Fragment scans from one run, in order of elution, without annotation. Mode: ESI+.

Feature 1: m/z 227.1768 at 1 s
{"peakList": [[100.1117,63],[117.1383,1],[199.0758,1],[209.1645,43],[227.1751,100]]}

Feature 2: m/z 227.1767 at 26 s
{"peakList": [[83.0854,1],[100.1117,61],[117.1383,1],[209.1645,47],[227.1751,100]]}

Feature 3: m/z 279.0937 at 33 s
{"peakList": [[55.9979,4],[61.9946,3],[77.8824,3],[81.0151,3],[90.9765,6],[142.9674,10],[233.1281,3],[247.2319,3],[255.8806,26],[273.8916,4],[274.3217,3],[279.0933,100]]}

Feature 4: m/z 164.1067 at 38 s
{"peakList": [[140.0616,2],[164.1066,100]]}

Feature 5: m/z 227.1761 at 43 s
{"peakList": [[83.0849,1],[100.1116,60],[117.1384,2],[209.1644,40],[227.1748,100]]}

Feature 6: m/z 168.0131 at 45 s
{"peakList": [[130.9814,15],[140.0817,4],[144.9971,100],[153.9975,3],[168.0133,8]]}

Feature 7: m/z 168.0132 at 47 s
{"peakList": [[130.9814,15],[140.0814,5],[144.9970,100],[153.9969,3],[168.0130,8]]}

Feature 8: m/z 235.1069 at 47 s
{"peakList": [[111.0532,15],[113.9630,6],[131.9740,10],[151.0386,47],[154.9899,1],[175.1104,1],[175.1475,1],[189.0914,2],[193.1209,1],[211.9311,2],[217.0869,1],[217.1226,2],[217.1582,2],[235.1061,100]]}

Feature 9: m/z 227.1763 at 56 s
{"peakList": [[100.1117,64],[117.1378,1],[209.0413,1],[209.0925,3],[209.1644,43],[227.1749,100]]}

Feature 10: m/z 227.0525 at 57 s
{"peakList": [[100.1118,52],[117.1387,2],[181.0493,1],[201.0238,2],[209.0420,2],[209.0936,2],[209.1646,36],[227.0524,100]]}

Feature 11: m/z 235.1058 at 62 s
{"peakList": [[111.0531,12],[113.9637,1],[131.9741,2],[151.0385,39],[163.0275,3],[175.0857,1],[181.0375,2],[189.0423,1],[207.0532,14],[217.0136,2],[217.1002,2],[217.1218,1],[225.0623,2],[235.1058,100]]}

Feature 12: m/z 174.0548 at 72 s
{"peakList": [[120.0235,1],[174.0547,100]]}

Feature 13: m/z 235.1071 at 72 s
{"peakList": [[111.0533,14],[131.9742,2],[151.0386,37],[175.0748,1],[175.1116,1],[193.1219,1],[217.0133,3],[217.0987,2],[217.1584,1],[235.1061,100]]}

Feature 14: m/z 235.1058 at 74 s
{"peakList": [[111.0532,14],[131.9742,2],[133.1009,1],[151.0385,42],[161.1065,1],[175.0746,1],[175.0866,1],[175.1475,1],[207.1122,1],[217.0136,2],[217.0965,2],[217.1212,1],[217.1584,1],[235.1060,100]]}

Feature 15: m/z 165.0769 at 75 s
{"peakList": [[109.0646,1],[119.0852,1],[123.0799,1],[137.0228,1],[137.0451,1],[137.0595,1],[137.0957,1],[141.9772,1],[147.0435,1],[147.0796,1],[165.0774,100]]}

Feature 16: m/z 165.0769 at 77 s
{"peakList": [[119.0852,1],[123.0433,1],[123.0799,1],[137.0231,1],[137.0450,1],[137.0593,1],[137.0956,1],[141.9781,1],[147.0793,1],[165.0772,100]]}

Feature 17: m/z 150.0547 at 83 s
{"peakList": [[91.0538,14],[116.9656,4],[119.0851,21],[122.0595,2],[132.0440,100],[139.9819,3],[150.0547,67]]}

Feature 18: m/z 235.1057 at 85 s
{"peakList": [[111.0531,14],[131.9736,1],[151.0385,38],[175.0372,1],[175.1112,1],[191.0332,1],[217.0135,5],[217.0971,2],[217.1207,1],[217.1582,1],[235.1059,100]]}

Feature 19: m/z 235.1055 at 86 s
{"peakList": [[99.0437,1],[107.0484,1],[111.0531,14],[136.0752,1],[151.0385,40],[175.0748,1],[175.1112,1],[177.0903,1],[179.0686,1],[217.0136,5],[217.0961,2],[217.1210,1],[235.1059,100]]}

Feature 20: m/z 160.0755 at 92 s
{"peakList": [[132.0801,1],[160.0751,100]]}

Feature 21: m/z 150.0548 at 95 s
{"peakList": [[91.0538,8],[116.9658,2],[119.0851,11],[132.0440,100],[150.0547,52]]}

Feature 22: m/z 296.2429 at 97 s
{"peakList": [[67.9954,3],[88.1034,3],[102.1272,100],[114.0798,3],[137.0601,4],[182.1395,3],[185.7772,3],[224.9081,3],[229.9059,3],[273.0034,16],[278.0666,5],[278.1011,13],[278.1400,10],[291.0147,6]]}

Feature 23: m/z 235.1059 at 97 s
{"peakList": [[107.0491,1],[111.0532,16],[136.0752,1],[147.0800,1],[148.9889,1],[151.0385,42],[175.0748,1],[175.1110,1],[207.0309,1],[217.0132,5],[217.0967,2],[217.1204,1],[217.1584,1],[235.1059,100]]}

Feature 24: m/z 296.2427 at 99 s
{"peakList": [[55.9960,4],[85.1010,4],[102.1273,100],[115.1133,4],[177.9685,4],[211.0037,5],[273.0040,20],[278.0623,8],[278.0999,18],[278.1378,10]]}

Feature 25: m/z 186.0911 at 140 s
{"peakList": [[151.0740,1],[156.0563,1],[168.1017,1],[186.0904,100]]}

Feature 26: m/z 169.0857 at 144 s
{"peakList": [[81.0695,1],[95.0487,3],[95.0853,2],[109.0282,1],[109.0644,8],[111.0438,2],[123.0801,5],[127.0382,1],[127.0752,2],[137.0594,3],[141.0544,3],[141.0909,3],[151.0751,13],[169.0869,100]]}

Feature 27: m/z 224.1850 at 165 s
{"peakList": [[150.0255,7],[164.0699,11],[164.1058,14],[178.0843,9],[178.1216,8],[182.0797,9],[192.0657,9],[192.1012,63],[192.1357,9],[206.0438,7],[206.0797,32],[206.1167,100],[206.1531,31],[210.0377,7]]}

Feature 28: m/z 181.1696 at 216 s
{"peakList": [[121.0644,1],[135.0801,2],[139.0752,1],[153.0909,1],[163.0750,1],[181.1692,100]]}

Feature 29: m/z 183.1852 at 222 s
{"peakList": [[141.0908,1],[165.0907,1],[183.1851,100]]}

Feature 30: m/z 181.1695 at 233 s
{"peakList": [[180.0808,2],[181.0743,23],[181.0862,7],[181.1697,100]]}

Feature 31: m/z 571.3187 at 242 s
{"peakList": [[70.9735,8],[72.9026,5],[74.9674,5],[108.0142,5],[130.0980,5],[161.0302,6],[172.9190,6],[182.1895,32],[196.0504,5],[203.0869,6],[207.1380,6],[450.1342,6],[506.1700,6],[571.3198,100]]}

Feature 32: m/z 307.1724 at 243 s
{"peakList": [[185.1361,100],[186.1395,7],[307.1729,85]]}

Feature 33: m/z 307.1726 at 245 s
{"peakList": [[185.1363,100],[186.1397,8],[307.1731,81]]}

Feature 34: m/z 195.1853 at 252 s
{"peakList": [[195.0695,2],[195.0899,14],[195.1023,3],[195.1854,100]]}

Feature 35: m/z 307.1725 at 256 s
{"peakList": [[185.1359,100],[249.1093,3],[289.0710,3],[289.1046,3],[289.1398,3],[289.1915,2],[307.1711,86]]}

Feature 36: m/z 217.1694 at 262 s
{"peakList": [[157.1012,1],[159.0801,1],[161.0599,1],[161.0959,1],[171.0802,1],[171.1165,2],[175.0745,2],[175.1109,1],[189.0541,2],[189.0896,3],[189.1264,2],[199.0737,2],[199.1108,2],[217.1699,100]]}

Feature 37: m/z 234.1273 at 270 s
{"peakList": [[190.0405,1],[234.1275,100]]}

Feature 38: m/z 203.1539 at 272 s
{"peakList": [[157.1004,1],[161.0957,1],[175.0749,1],[175.1113,1],[203.1537,100]]}

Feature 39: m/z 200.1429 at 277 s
{"peakList": [[199.0508,1],[199.1254,1],[200.0607,25],[200.1066,18],[200.1429,100]]}

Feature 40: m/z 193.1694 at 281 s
{"peakList": [[192.0806,7],[193.0489,7],[193.0750,19],[193.0871,74],[193.1694,100]]}

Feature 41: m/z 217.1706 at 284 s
{"peakList": [[157.1003,1],[171.0800,1],[171.1160,1],[175.0751,1],[175.1111,1],[189.0548,1],[189.0904,2],[189.1269,1],[199.0750,2],[199.1104,1],[217.1695,100]]}

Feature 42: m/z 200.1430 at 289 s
{"peakList": [[199.0501,1],[200.0612,38],[200.0814,2],[200.1066,14],[200.1430,100]]}

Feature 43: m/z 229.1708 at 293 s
{"peakList": [[91.0537,1],[155.0702,1],[169.0864,1],[187.0748,1],[187.1111,1],[201.0544,1],[201.0904,2],[201.1249,1],[211.0751,1],[229.1693,100]]}

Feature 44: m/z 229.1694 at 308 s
{"peakList": [[135.0436,1],[184.1698,1],[187.0749,1],[201.0544,1],[201.0905,1],[202.0859,1],[212.1642,5],[229.1694,100]]}

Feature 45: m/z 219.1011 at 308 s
{"peakList": [[95.0487,2],[145.0644,1],[145.1000,1],[159.0799,2],[163.0379,1],[173.0954,1],[177.0905,2],[187.0744,2],[191.0696,1],[191.1067,1],[201.0903,2],[201.1271,1],[204.0769,1],[219.1032,100]]}

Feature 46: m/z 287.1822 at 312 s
{"peakList": [[227.0686,1],[227.1056,1],[231.0836,1],[241.0842,1],[241.1210,1],[241.1577,1],[245.0781,1],[255.0628,1],[259.0933,1],[259.1295,1],[269.0787,1],[269.1148,1],[269.1555,1],[287.1824,100]]}

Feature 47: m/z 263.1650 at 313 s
{"peakList": [[147.0800,6],[161.1319,4],[203.0696,2],[203.1056,1],[203.1424,6],[217.1210,1],[217.1580,29],[221.1527,4],[231.0642,2],[235.1305,1],[245.0797,2],[245.1201,3],[245.1529,51],[263.1630,100]]}

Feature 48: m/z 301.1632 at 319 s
{"peakList": [[137.0596,1],[177.0543,16],[212.1641,1],[227.1057,1],[241.0846,2],[255.1017,2],[255.1564,4],[259.0951,1],[269.0794,1],[273.0738,1],[273.1099,2],[283.0610,1],[283.0944,2],[301.1621,100]]}

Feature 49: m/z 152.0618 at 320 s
{"peakList": [[103.0537,1],[104.0572,1],[127.0547,1],[128.0572,1],[145.0647,1],[146.0680,2],[152.0619,100]]}

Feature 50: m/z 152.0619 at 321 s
{"peakList": [[145.0647,1],[150.0464,1],[152.0619,100]]}

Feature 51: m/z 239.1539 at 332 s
{"peakList": [[211.0746,1],[221.1157,1],[239.1538,100]]}

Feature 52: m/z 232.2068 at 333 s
{"peakList": [[108.0440,1],[151.0391,1],[160.0304,1],[220.0301,1],[232.2055,100]]}

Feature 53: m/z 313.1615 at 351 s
{"peakList": [[109.1007,1],[253.0475,1],[253.0844,1],[267.0644,1],[267.1015,1],[271.0587,1],[271.0943,1],[281.0782,2],[285.0755,1],[285.1124,2],[295.0599,1],[295.0965,2],[295.1324,1],[313.1628,100]]}

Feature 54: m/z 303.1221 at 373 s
{"peakList": [[137.0593,11],[147.0437,100],[149.0595,10],[151.0386,12],[151.0749,58],[179.0697,53],[229.0854,11],[243.0645,8],[243.0999,18],[261.1101,11],[271.0951,12],[285.1125,15],[285.1473,15],[303.1192,94]]}

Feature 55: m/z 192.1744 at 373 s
{"peakList": [[108.0023,1],[192.1742,100]]}

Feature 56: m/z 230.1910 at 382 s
{"peakList": [[198.1474,1],[202.0835,1],[202.1215,1],[212.0771,1],[212.1047,1],[215.0692,1],[230.1896,100]]}

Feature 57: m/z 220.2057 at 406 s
{"peakList": [[196.0301,1],[220.2054,100]]}

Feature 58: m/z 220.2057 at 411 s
{"peakList": [[196.0301,1],[220.2053,100]]}

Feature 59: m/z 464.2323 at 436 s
{"peakList": [[184.0753,6],[198.0910,5],[222.1275,2],[240.1378,8],[241.1413,2],[365.1274,3],[366.1340,3],[380.1383,10],[381.1410,4],[407.1616,6],[408.1667,3],[421.1773,4],[423.2056,2],[464.2320,100]]}

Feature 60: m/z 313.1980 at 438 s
{"peakList": [[253.0845,1],[253.1207,1],[267.1748,1],[271.0953,1],[281.0801,1],[281.1134,1],[285.1128,1],[295.0973,1],[295.1337,1],[295.1705,1],[313.1978,100]]}

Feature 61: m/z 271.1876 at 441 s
{"peakList": [[240.2318,79],[254.2474,12],[271.1880,100]]}

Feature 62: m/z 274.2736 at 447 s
{"peakList": [[256.2632,1],[274.2738,100]]}

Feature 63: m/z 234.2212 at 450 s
{"peakList": [[156.0573,1],[160.1203,1],[166.0415,1],[174.1361,1],[190.0406,3],[194.0362,1],[198.0460,1],[214.0407,3],[216.1438,1],[218.0356,1],[222.0463,3],[226.0420,1],[228.0565,1],[234.2210,100]]}

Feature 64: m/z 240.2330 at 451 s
{"peakList": [[105.0694,1],[109.1008,1],[117.0696,1],[119.0488,1],[183.1736,1],[208.0754,1],[212.0803,1],[212.1142,1],[212.2002,1],[222.1561,1],[225.0899,1],[240.2315,100]]}

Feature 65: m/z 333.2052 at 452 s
{"peakList": [[159.1164,3],[173.1319,9],[217.1577,3],[241.1947,5],[243.2095,3],[259.2050,3],[269.1897,7],[273.1120,2],[273.1461,3],[287.1997,21],[301.1420,4],[315.1581,3],[315.1941,11],[333.2030,100]]}

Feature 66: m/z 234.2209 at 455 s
{"peakList": [[156.0571,1],[166.0404,1],[190.0409,2],[194.0357,1],[198.0458,1],[214.0406,2],[218.0347,1],[222.0460,3],[234.2209,100]]}

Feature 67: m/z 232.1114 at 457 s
{"peakList": [[136.0304,1],[160.0301,1],[184.0299,1],[188.0254,1],[192.0202,1],[196.0299,1],[208.0295,1],[212.0250,2],[216.0202,1],[220.0301,2],[226.0416,1],[232.1115,100]]}

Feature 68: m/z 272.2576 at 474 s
{"peakList": [[104.0700,5],[272.2579,100]]}

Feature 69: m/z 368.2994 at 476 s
{"peakList": [[117.0896,22],[151.0721,28],[179.0669,21],[193.0825,55],[195.0611,25],[195.0980,24],[221.1137,33],[251.1234,26],[293.1343,54],[305.1716,100],[322.1086,23],[332.1870,21],[350.1741,26],[359.9963,26]]}

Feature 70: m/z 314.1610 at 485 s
{"peakList": [[180.1140,34],[200.0787,50],[219.1379,30],[270.1566,100],[272.1713,78],[282.1185,43],[295.0185,30],[296.1329,63],[296.1691,79]]}

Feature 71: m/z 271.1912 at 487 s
{"peakList": [[201.0913,29],[211.0752,32],[211.1120,33],[215.1068,31],[225.1281,30],[229.0858,42],[229.1223,40],[243.0993,100],[243.1350,45],[251.0490,36],[253.0853,40],[253.1216,79],[253.1577,42],[259.0550,30]]}

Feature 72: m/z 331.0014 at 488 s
{"peakList": [[98.9838,100],[116.9945,11],[151.0388,22],[165.0904,4],[174.9916,9],[176.9886,15],[181.0856,39],[203.1061,4],[207.1018,4],[271.1327,4],[271.1688,8],[285.1826,6],[313.1403,4],[313.1769,7]]}

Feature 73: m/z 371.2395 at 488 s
{"peakList": [[371.2033,12],[371.2397,100]]}

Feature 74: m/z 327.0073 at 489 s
{"peakList": [[295.0943,100]]}

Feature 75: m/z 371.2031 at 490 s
{"peakList": [[371.2026,100],[371.2388,18]]}

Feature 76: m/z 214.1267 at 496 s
{"peakList": [[57.0696,3],[71.0852,7],[102.0004,68],[214.1255,100]]}

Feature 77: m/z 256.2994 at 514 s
{"peakList": [[201.0908,1],[240.0964,2],[256.2996,100]]}

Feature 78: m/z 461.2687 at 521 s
{"peakList": [[376.1674,19],[377.1752,100],[461.2682,75]]}

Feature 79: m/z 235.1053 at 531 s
{"peakList": [[111.0533,22],[151.0387,54],[152.0420,3],[235.1056,100]]}

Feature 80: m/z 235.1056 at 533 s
{"peakList": [[111.0533,18],[151.0387,47],[152.0421,1],[235.1056,100]]}

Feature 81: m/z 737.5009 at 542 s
{"peakList": [[737.5005,100],[737.6125,3]]}

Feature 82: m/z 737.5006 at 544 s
{"peakList": [[737.5001,100]]}

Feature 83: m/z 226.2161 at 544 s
{"peakList": [[144.1379,37],[226.2159,100]]}

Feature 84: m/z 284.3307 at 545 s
{"peakList": [[283.0545,2],[284.0541,11],[284.1015,3],[284.1425,2],[284.2361,4],[284.3305,100]]}

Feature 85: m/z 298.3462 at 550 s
{"peakList": [[297.0635,1],[297.2973,1],[298.0768,34],[298.1246,2],[298.2531,3],[298.3458,100]]}

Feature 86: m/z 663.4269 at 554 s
{"peakList": [[663.4274,100]]}

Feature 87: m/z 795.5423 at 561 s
{"peakList": [[795.5408,100]]}

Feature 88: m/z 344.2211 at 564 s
{"peakList": [[107.0850,11],[125.0956,22],[218.1169,6],[219.1240,8],[241.1582,8],[274.1786,6],[283.1683,11],[285.1842,23],[286.1791,6],[302.2105,7],[309.1829,6],[326.2109,39],[327.1944,38],[344.2236,100]]}

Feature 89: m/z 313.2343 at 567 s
{"peakList": [[296.3309,1],[313.2343,100]]}

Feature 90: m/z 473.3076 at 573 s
{"peakList": [[109.1006,95],[121.1004,55],[125.0952,58],[153.0905,53],[165.0904,59],[173.0777,57],[175.1116,53],[209.1143,53],[356.2116,100],[435.2319,63],[437.2145,70],[455.2576,62],[455.9981,78]]}

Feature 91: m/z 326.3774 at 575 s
{"peakList": [[325.0056,1],[325.0970,1],[326.0110,4],[326.1082,15],[326.2837,4],[326.3771,100]]}

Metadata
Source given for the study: environmental samples
Instrument: LTQ Orbitrap Elite
Sample: material: sea spray aerosol on filter
Title: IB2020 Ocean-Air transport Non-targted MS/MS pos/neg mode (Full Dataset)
